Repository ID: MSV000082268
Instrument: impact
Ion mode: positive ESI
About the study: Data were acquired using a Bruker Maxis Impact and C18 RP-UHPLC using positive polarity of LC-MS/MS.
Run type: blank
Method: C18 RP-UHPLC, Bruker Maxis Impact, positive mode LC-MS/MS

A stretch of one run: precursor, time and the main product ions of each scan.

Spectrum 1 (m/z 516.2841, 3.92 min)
DOMINANT:
516.2833
INTERMEDIATE:
513.2728
MINOR:
133.0867 / 177.1074 / 513.7758 / 514.2744

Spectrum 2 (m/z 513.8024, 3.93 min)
DOMINANT:
177.1106

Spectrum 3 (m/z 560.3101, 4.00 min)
DOMINANT:
560.3096
INTERMEDIATE:
557.3063
MINOR:
144.0758 / 557.8005 / 558.8018

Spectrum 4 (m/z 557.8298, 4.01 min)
DOMINANT:
144.0772 / 166.0899

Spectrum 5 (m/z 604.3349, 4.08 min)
DOMINANT:
604.3377
INTERMEDIATE:
601.3284
MINOR:
133.0860 / 144.0754 / 177.1145 / 601.8241

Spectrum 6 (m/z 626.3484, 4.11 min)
DOMINANT:
623.0316
INTERMEDIATE:
541.0084 / 624.0312 / 626.3484
MINOR:
477.0028 / 478.9891 / 542.0102 / 559.0171 / 622.0272 / 623.3394

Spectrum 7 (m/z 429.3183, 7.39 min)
DOMINANT:
429.3180
INTERMEDIATE:
355.2118
MINOR:
311.2958 / 337.2110 / 371.1921 / 373.2201

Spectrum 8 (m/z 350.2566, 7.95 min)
DOMINANT:
149.0093 / 313.2039 / 331.2151
INTERMEDIATE:
99.0219 / 112.0273 / 131.0000 / 167.0208 / 223.0466 / 295.1898 / 332.2159

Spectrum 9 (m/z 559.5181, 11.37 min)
DOMINANT:
559.5165
MINOR:
559.3767 / 559.4329

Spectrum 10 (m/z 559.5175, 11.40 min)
DOMINANT:
559.5182

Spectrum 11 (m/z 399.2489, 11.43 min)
DOMINANT:
352.6781
INTERMEDIATE:
262.0479 / 271.1093 / 278.0800 / 353.1789 / 353.6781 / 354.1778
MINOR:
115.9646 / 291.0757 / 344.6600

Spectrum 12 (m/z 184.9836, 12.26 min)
DOMINANT:
97.9682 / 113.9623 / 116.9713 / 118.9412 / 131.9728 / 136.9511 / 148.9610
INTERMEDIATE:
90.9473 / 130.9636 / 150.9565
